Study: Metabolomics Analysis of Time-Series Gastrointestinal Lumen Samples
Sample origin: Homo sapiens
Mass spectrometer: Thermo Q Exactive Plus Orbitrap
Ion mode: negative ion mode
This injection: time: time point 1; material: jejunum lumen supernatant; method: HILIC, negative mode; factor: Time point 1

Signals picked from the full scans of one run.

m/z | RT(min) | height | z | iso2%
180.8113 | 4.50 | 1.8e5 | - | -
135.0089 | 4.50 | 6.8e4 | - | -
257.7323 | 4.51 | 3.8e5 | - | -
206.7876 | 4.51 | 3.6e5 | 1 | 44
259.7302 | 4.51 | 3.4e5 | - | -
204.7899 | 4.51 | 2.5e5 | - | -
241.7566 | 4.51 | 1.8e5 | - | -
255.7344 | 4.51 | 1.4e5 | - | -
261.7280 | 4.51 | 1.2e5 | - | -
243.7539 | 4.51 | 1.2e5 | - | -
239.7591 | 4.51 | 1.1e5 | - | -
138.8736 | 4.51 | 1.0e5 | - | -
136.8758 | 4.51 | 9.9e4 | - | -
163.8953 | 4.51 | 9.9e4 | - | -
165.8928 | 4.51 | 7.4e4 | - | -
293.0516 | 4.51 | 7.3e4 | - | -
233.8067 | 4.51 | 5.5e4 | - | -
301.7681 | 4.52 | 2.5e5 | 1 | 48
299.7704 | 4.52 | 1.6e5 | - | -
345.7173 | 4.52 | 4.1e5 | 1 | 71
248.7396 | 4.52 | 2.9e5 | 1 | -
328.9434 | 4.52 | 2.1e5 | - | -
330.9412 | 4.52 | 2.0e5 | - | -
343.7196 | 4.52 | 1.8e5 | - | -
254.7327 | 4.52 | 9.5e4 | - | -
349.7122 | 4.52 | 7.1e4 | - | -
277.7567 | 4.52 | 6.4e4 | - | -
368.9996 | 4.52 | 5.5e4 | - | -
259.8259 | 4.52 | 5.2e4 | - | -
368.9632 | 4.52 | 5.1e4 | - | -
366.9653 | 4.52 | 5.0e4 | - | -
305.6777 | 4.53 | 5.3e5 | - | -
265.8511 | 4.53 | 2.4e5 | - | -
199.8142 | 4.53 | 9.7e4 | - | -
197.8164 | 4.53 | 7.2e4 | - | -
221.8609 | 4.53 | 6.0e4 | - | -
459.8629 | 4.54 | 7.9e4 | - | -
434.7888 | 4.54 | 5.4e4 | - | -
65.0129 | 4.55 | 2.5e5 | - | -
209.8434 | 4.55 | 1.5e5 | - | -
190.9445 | 4.55 | 6.1e4 | - | -
220.8926 | 4.55 | 6.1e4 | - | -
192.9425 | 4.55 | 5.2e4 | - | -
180.8253 | 4.55 | 4.6e5 | - | -
184.8213 | 4.55 | 4.2e5 | - | -
207.8973 | 4.55 | 3.8e5 | - | -
332.8812 | 4.55 | 1.7e5 | - | -
330.8832 | 4.55 | 1.5e5 | - | -
457.8648 | 4.55 | 1.1e5 | - | -
163.8553 | 4.55 | 8.8e4 | - | -
455.8670 | 4.55 | 8.1e4 | - | -
233.9303 | 4.55 | 7.8e4 | - | -
179.8426 | 4.55 | 6.5e4 | - | -
328.8855 | 4.55 | 6.1e4 | - | -
223.8590 | 4.55 | 6.0e4 | - | -
302.6789 | 4.55 | 5.9e4 | - | -
334.8793 | 4.55 | 5.5e4 | - | -
310.6834 | 4.55 | 5.3e4 | - | -
180.8404 | 4.56 | 5.4e5 | - | -
178.8424 | 4.56 | 5.2e5 | - | -
203.9013 | 4.56 | 3.9e5 | - | -
175.8699 | 4.56 | 3.6e5 | - | -
387.6691 | 4.56 | 3.3e5 | 1 | -
245.7621 | 4.56 | 2.8e5 | - | -
241.7660 | 4.56 | 2.6e5 | - | -
341.6823 | 4.56 | 2.6e5 | - | -
126.9206 | 4.56 | 2.4e5 | - | -
267.8491 | 4.56 | 2.2e5 | - | -
207.8453 | 4.56 | 1.7e5 | - | -
308.6854 | 4.56 | 1.5e5 | - | -
276.8188 | 4.56 | 1.2e5 | - | -
337.6869 | 4.56 | 1.2e5 | - | -
218.8946 | 4.56 | 1.1e5 | - | -
343.6805 | 4.56 | 9.5e4 | - | -
226.8456 | 4.56 | 7.8e4 | - | -
297.7327 | 4.56 | 7.7e4 | - | -
216.8966 | 4.56 | 7.5e4 | - | -
302.8522 | 4.56 | 7.5e4 | - | -
369.6112 | 4.56 | 7.1e4 | - | -
244.7643 | 4.56 | 6.1e4 | - | -
272.7671 | 4.56 | 6.0e4 | - | -
257.7945 | 4.56 | 5.7e4 | - | -
243.7641 | 4.57 | 4.6e5 | - | -
220.7653 | 4.57 | 4.5e5 | - | -
371.6076 | 4.57 | 3.9e5 | - | -
179.8658 | 4.57 | 3.5e5 | - | -
393.6625 | 4.57 | 2.9e5 | - | -
339.6844 | 4.57 | 2.8e5 | - | -
327.6580 | 4.57 | 2.0e5 | - | -
295.7350 | 4.57 | 1.4e5 | - | -
274.8210 | 4.57 | 1.1e5 | - | -
304.8502 | 4.57 | 6.8e4 | - | -
313.6858 | 4.57 | 6.8e4 | - | -
335.6487 | 4.57 | 6.2e4 | - | -
262.7382 | 4.57 | 5.6e4 | - | -
333.6513 | 4.58 | 3.2e5 | - | -
379.5988 | 4.58 | 2.6e5 | - | -
124.9226 | 4.58 | 2.4e5 | - | -
226.7595 | 4.58 | 2.0e5 | - | -
306.6875 | 4.58 | 1.4e5 | - | -
